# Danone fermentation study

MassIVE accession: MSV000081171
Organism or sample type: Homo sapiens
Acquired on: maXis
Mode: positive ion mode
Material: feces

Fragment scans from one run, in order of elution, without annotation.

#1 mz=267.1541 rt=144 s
267.1554 [100]
131.0861 [12]
221.1326 [11]
218.0714 [10]
100.0669 [9]
228.0825 [8]
123.0745 [8]
249.0918 [8]
197.0576 [8]
177.1021 [8]

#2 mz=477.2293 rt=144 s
477.2311 [100]
461.3009 [33]
337.1045 [27]
474.1847 [15]
290.0980 [12]
430.2121 [10]
448.1803 [10]
475.0880 [10]
430.1842 [8]
475.2299 [8]

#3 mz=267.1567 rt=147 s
267.1560 [100]
221.1241 [7]
122.0601 [5]
234.0861 [5]
152.0239 [4]
127.0761 [4]
166.1094 [4]
200.0442 [4]
253.0143 [4]
164.1046 [3]

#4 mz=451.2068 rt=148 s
451.2121 [100]
393.2090 [31]
449.2233 [30]
449.1672 [22]
329.0183 [19]
211.0916 [18]
308.1089 [18]
86.0954 [17]
171.0909 [17]
233.0805 [17]

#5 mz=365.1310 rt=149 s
365.1357 [100]
234.1224 [11]
348.1101 [8]
235.1262 [7]
363.1992 [5]
363.1507 [4]
349.1178 [4]
184.0576 [4]
182.0861 [4]
177.0533 [3]

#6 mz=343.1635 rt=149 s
163.0748 [100]
343.1663 [35]
105.0314 [21]
341.1584 [10]
164.0788 [8]
96.0436 [8]
214.1406 [7]
192.0677 [5]
324.1376 [5]
146.0568 [5]

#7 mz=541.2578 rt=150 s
337.1014 [100]
541.2557 [96]
461.3052 [63]
539.2068 [25]
225.1103 [24]
539.1727 [23]
221.0748 [22]
226.0959 [20]
277.0750 [19]
388.1450 [18]

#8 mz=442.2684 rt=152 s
442.2722 [100]
206.1184 [70]
220.1339 [25]
294.2167 [22]
440.2134 [17]
147.0710 [17]
89.0605 [17]
276.2034 [16]
271.1138 [15]
205.1300 [15]

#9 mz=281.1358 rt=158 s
281.1374 [100]
251.1249 [11]
265.1394 [8]
107.0857 [7]
179.1183 [7]
259.1483 [6]
165.0932 [6]
255.1470 [6]
122.1093 [6]
171.1262 [5]

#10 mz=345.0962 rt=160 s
163.0767 [100]
105.0341 [49]
164.0780 [38]
175.0403 [35]
176.0413 [24]
343.1446 [23]
199.1802 [22]
181.0521 [21]
217.0495 [20]
256.1057 [19]

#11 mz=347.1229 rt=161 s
347.1232 [100]
287.1001 [11]
149.0602 [10]
226.0858 [9]
235.0602 [9]
182.0844 [7]
151.0417 [7]
241.1001 [6]
207.0623 [6]
105.0342 [6]

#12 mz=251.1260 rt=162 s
251.1252 [100]
184.0707 [12]
162.0974 [10]
121.0679 [10]
233.0818 [10]
173.0861 [9]
217.0687 [8]
219.1073 [8]
119.0166 [8]
200.0734 [8]

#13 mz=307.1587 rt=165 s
164.0719 [100]
126.0889 [43]
263.0983 [37]
261.1143 [34]
249.1320 [32]
305.1339 [28]
249.1115 [25]
165.0720 [25]
291.0999 [25]
172.0527 [24]

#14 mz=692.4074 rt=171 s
692.3996 [100]
676.3707 [71]
675.3701 [59]
689.3585 [40]
395.1188 [38]
690.3858 [36]
301.1628 [35]
89.0604 [33]
689.3078 [32]
133.0845 [30]

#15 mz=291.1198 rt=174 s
291.1203 [100]
157.0765 [19]
200.0941 [15]
99.0420 [14]
289.1709 [14]
130.0630 [14]
194.0686 [11]
237.1951 [11]
289.1404 [11]
191.0685 [11]

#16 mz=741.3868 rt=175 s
741.3877 [100]
738.4434 [3]
739.3539 [3]
723.2462 [3]
245.0798 [3]
622.6585 [2]
205.0908 [2]
416.1758 [2]
735.3129 [2]
520.7953 [2]

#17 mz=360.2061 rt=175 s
163.0771 [100]
105.0342 [37]
89.0596 [23]
86.0950 [22]
125.0539 [17]
177.1109 [17]
358.2157 [17]
164.0802 [17]
227.1724 [17]
305.1753 [17]

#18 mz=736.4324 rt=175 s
736.4270 [100]
89.0630 [38]
719.4014 [35]
734.2946 [33]
445.6917 [21]
251.0888 [21]
563.1664 [21]
261.1320 [20]
422.1974 [20]
601.1274 [19]

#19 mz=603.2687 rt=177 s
415.1617 [100]
263.0789 [58]
245.0738 [31]
209.0807 [23]
416.1688 [22]
337.1104 [21]
601.2163 [21]
365.1352 [20]
338.1043 [18]
209.0479 [14]

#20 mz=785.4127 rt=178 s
785.4119 [100]
445.1691 [6]
473.1443 [5]
366.1465 [4]
301.0763 [4]
781.4864 [4]
486.1631 [4]
781.4392 [4]
442.1607 [4]
550.2076 [3]

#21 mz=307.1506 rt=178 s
307.1476 [100]
305.1311 [13]
175.1202 [7]
291.1799 [7]
305.0929 [6]
123.0428 [6]
134.1004 [5]
250.1060 [5]
209.0758 [5]
120.0842 [5]

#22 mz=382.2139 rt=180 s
258.1360 [100]
382.2106 [65]
259.1398 [23]
89.0597 [12]
198.1128 [11]
248.1387 [10]
199.1222 [8]
258.0820 [6]
373.2211 [5]
185.1060 [5]

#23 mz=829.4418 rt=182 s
829.4432 [100]
827.3506 [9]
825.4910 [6]
480.1074 [6]
826.3108 [6]
827.4969 [5]
370.1978 [5]
826.3552 [5]
827.2662 [5]
133.0829 [5]

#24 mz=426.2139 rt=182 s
426.2179 [100]
424.1698 [9]
380.0106 [8]
415.2243 [8]
424.2237 [8]
298.0714 [8]
291.1319 [7]
309.1049 [7]
99.0453 [7]
174.0913 [7]

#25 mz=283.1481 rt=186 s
283.1492 [100]
218.1525 [15]
232.9887 [10]
265.1780 [10]
99.1190 [9]
191.0947 [9]
262.0865 [9]
266.0840 [9]
103.0763 [8]
208.9553 [8]

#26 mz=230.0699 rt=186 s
230.0703 [100]
105.0330 [56]
215.0229 [36]
197.0120 [24]
150.0619 [23]
149.0587 [22]
179.0012 [16]
106.0373 [10]
225.0654 [8]
163.0273 [8]

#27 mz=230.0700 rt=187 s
230.0702 [100]
105.0332 [57]
215.0220 [37]
149.0590 [20]
197.0112 [19]
150.0618 [17]
179.0025 [13]
163.0284 [8]
106.0366 [7]
160.9918 [6]

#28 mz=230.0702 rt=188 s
230.0703 [100]
105.0332 [63]
215.0230 [27]
197.0126 [21]
150.0627 [16]
149.0599 [14]
179.0017 [13]
106.0375 [12]
225.0629 [10]
163.0277 [8]

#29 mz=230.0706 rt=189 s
230.0701 [100]
105.0335 [59]
215.0219 [38]
197.0119 [29]
150.0647 [28]
149.0601 [20]
163.0271 [13]
181.0403 [11]
106.0371 [10]
179.0016 [8]

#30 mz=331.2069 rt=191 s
149.0594 [100]
331.2087 [71]
301.1155 [14]
255.1096 [13]
150.0603 [9]
329.1975 [9]
105.0339 [7]
149.1332 [4]
285.1235 [3]
247.0818 [3]

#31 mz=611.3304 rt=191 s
611.3304 [100]
609.3273 [34]
608.3154 [31]
600.8344 [28]
600.3411 [26]
608.8171 [26]
601.3418 [15]
344.1704 [14]
89.0598 [13]
343.1625 [12]

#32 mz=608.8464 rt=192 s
600.3389 [100]
89.0586 [77]
608.8426 [62]
600.8358 [58]
133.0890 [41]
177.1107 [41]
343.1632 [39]
437.2353 [38]
597.8574 [36]
607.3066 [33]

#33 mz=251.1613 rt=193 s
251.1619 [100]
158.0515 [11]
209.0803 [10]
105.0360 [9]
181.1420 [9]
234.1193 [8]
231.0145 [7]
159.0839 [7]
185.1304 [7]
107.0451 [7]

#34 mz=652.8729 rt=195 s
337.1060 [100]
338.1096 [25]
89.0604 [22]
644.3605 [17]
644.8651 [14]
641.8872 [11]
133.0867 [9]
645.3740 [7]
137.0586 [7]
177.1129 [6]

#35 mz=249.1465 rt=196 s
249.1467 [100]
209.0765 [13]
83.0863 [11]
221.0685 [9]
197.0108 [8]
213.0333 [8]
193.1176 [7]
229.0745 [7]
196.0202 [6]
203.0644 [6]

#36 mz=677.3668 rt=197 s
677.3667 [100]
365.1353 [35]
674.3574 [34]
674.8708 [24]
666.3741 [24]
675.3785 [13]
89.0586 [13]
337.1071 [11]
133.0847 [8]
525.2837 [7]

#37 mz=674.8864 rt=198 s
666.3769 [100]
365.1326 [91]
181.0522 [66]
89.0603 [58]
133.0857 [56]
337.1047 [49]
666.8792 [49]
667.3779 [47]
437.2362 [25]
655.3938 [24]

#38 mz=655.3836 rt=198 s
133.0866 [100]
337.1063 [80]
338.1072 [78]
89.0588 [75]
652.3359 [52]
177.1133 [30]
339.1084 [29]
221.1322 [27]
644.8610 [26]
239.1412 [19]

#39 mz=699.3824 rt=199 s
699.3760 [100]
696.8879 [28]
696.3690 [19]
688.3929 [18]
697.4066 [18]
688.8973 [15]
89.0601 [13]
689.3904 [12]
133.0832 [11]
697.2614 [9]

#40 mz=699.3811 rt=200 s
699.3745 [100]
688.3917 [32]
696.8753 [26]
697.3956 [25]
133.0887 [19]
696.3676 [19]
89.0592 [19]
688.8900 [17]
177.1132 [13]
437.2383 [8]

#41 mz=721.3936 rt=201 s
721.3963 [100]
718.9191 [30]
718.3906 [28]
718.8868 [25]
719.4182 [21]
710.4030 [17]
710.9009 [13]
711.4042 [12]
133.0825 [11]
569.3192 [8]

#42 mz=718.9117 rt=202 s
718.9060 [100]
133.0866 [55]
710.4006 [51]
710.8893 [34]
89.0604 [33]
181.0463 [33]
711.4077 [31]
87.0435 [30]
437.2374 [28]
349.1828 [24]

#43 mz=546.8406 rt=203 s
337.1049 [100]
338.1075 [15]
133.0842 [14]
89.0586 [13]
233.0800 [6]
177.1138 [5]
544.1982 [5]
339.1100 [4]
544.2989 [4]
327.2000 [3]

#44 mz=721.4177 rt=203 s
133.0866 [100]
718.3769 [70]
718.9214 [48]
719.4142 [48]
711.4099 [43]
181.0518 [39]
89.0596 [38]
473.2174 [36]
327.2004 [35]
718.8543 [33]

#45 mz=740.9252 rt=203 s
740.9240 [100]
133.0883 [43]
89.0594 [38]
732.4120 [36]
733.4202 [36]
738.9580 [36]
738.4459 [35]
732.9187 [34]
729.8868 [31]
177.1097 [30]

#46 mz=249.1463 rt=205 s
249.1483 [100]
151.0427 [9]
233.0869 [8]
171.0464 [7]
119.0897 [6]
225.0519 [6]
199.0786 [5]
217.0539 [5]
236.1173 [5]
165.9970 [5]

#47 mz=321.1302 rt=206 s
321.1308 [100]
285.1866 [23]
168.1010 [21]
178.0847 [18]
155.0710 [16]
303.1650 [16]
123.0435 [15]
309.2274 [15]
109.0669 [14]
298.1521 [14]

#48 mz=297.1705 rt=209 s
126.0915 [100]
83.0860 [61]
285.1593 [35]
297.1731 [32]
225.1380 [27]
125.0838 [27]
124.0750 [25]
211.1234 [24]
269.1303 [15]
271.1438 [14]

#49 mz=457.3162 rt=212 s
180.1024 [100]
305.1856 [33]
148.1126 [32]
165.1373 [21]
133.0873 [13]
328.2170 [11]
455.2394 [11]
455.1834 [10]
146.0946 [10]
102.0679 [9]

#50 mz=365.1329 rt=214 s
365.1376 [100]
363.1834 [5]
123.0406 [3]
304.0913 [3]
148.0814 [3]
331.2234 [3]
363.2249 [3]
134.1034 [3]
101.0725 [3]
253.1001 [3]

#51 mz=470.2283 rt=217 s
345.1442 [100]
470.2274 [46]
346.1459 [20]
317.1493 [10]
133.0827 [7]
89.0600 [6]
213.0982 [5]
195.0657 [5]
261.0973 [5]
467.2514 [5]

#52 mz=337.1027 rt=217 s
337.1052 [100]
335.1813 [14]
335.1453 [2]
148.0749 [2]
285.0593 [1]
302.1501 [1]
126.0891 [1]
135.0799 [1]
172.1232 [1]
326.1497 [1]

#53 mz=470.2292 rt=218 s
345.1433 [100]
470.2267 [54]
346.1427 [35]
337.1059 [23]
233.0796 [23]
468.2368 [23]
434.1565 [20]
450.1671 [19]
180.1035 [19]
305.1700 [18]

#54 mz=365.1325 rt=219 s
365.1367 [100]
331.2335 [5]
363.2147 [4]
292.1030 [4]
165.1275 [4]
363.1838 [3]
217.1579 [3]
148.0782 [3]
149.0640 [3]
363.1382 [3]

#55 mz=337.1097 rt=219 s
335.1822 [100]
215.0210 [10]
335.1349 [9]
137.0604 [8]
149.0600 [7]
208.1008 [7]
321.1459 [7]
179.1125 [7]
191.1155 [6]
303.1291 [6]

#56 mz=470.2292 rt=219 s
345.1445 [100]
470.2287 [30]
346.1488 [19]
266.1165 [6]
261.1062 [6]
318.1479 [5]
213.1008 [5]
317.1442 [4]
83.0847 [4]
233.0779 [4]

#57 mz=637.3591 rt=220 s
468.2484 [100]
591.3163 [88]
593.3340 [86]
637.3583 [84]
466.2320 [61]
387.1885 [49]
344.1734 [38]
513.2821 [38]
299.1382 [35]
512.2745 [27]

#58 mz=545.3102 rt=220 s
337.1041 [100]
338.1091 [17]
545.3087 [16]
339.2115 [15]
233.0790 [11]
543.2905 [11]
207.1139 [9]
297.1634 [9]
421.2346 [7]
167.0923 [6]

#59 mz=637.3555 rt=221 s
466.2286 [100]
593.3273 [87]
591.3216 [73]
468.2479 [68]
637.3608 [49]
513.2809 [42]
299.1405 [38]
344.1701 [35]
467.2408 [35]
469.2490 [31]

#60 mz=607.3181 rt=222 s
317.1497 [100]
180.1019 [85]
303.1690 [82]
607.3124 [49]
301.1557 [30]
315.1326 [26]
319.1645 [20]
302.1564 [18]
605.3132 [17]
605.2419 [17]
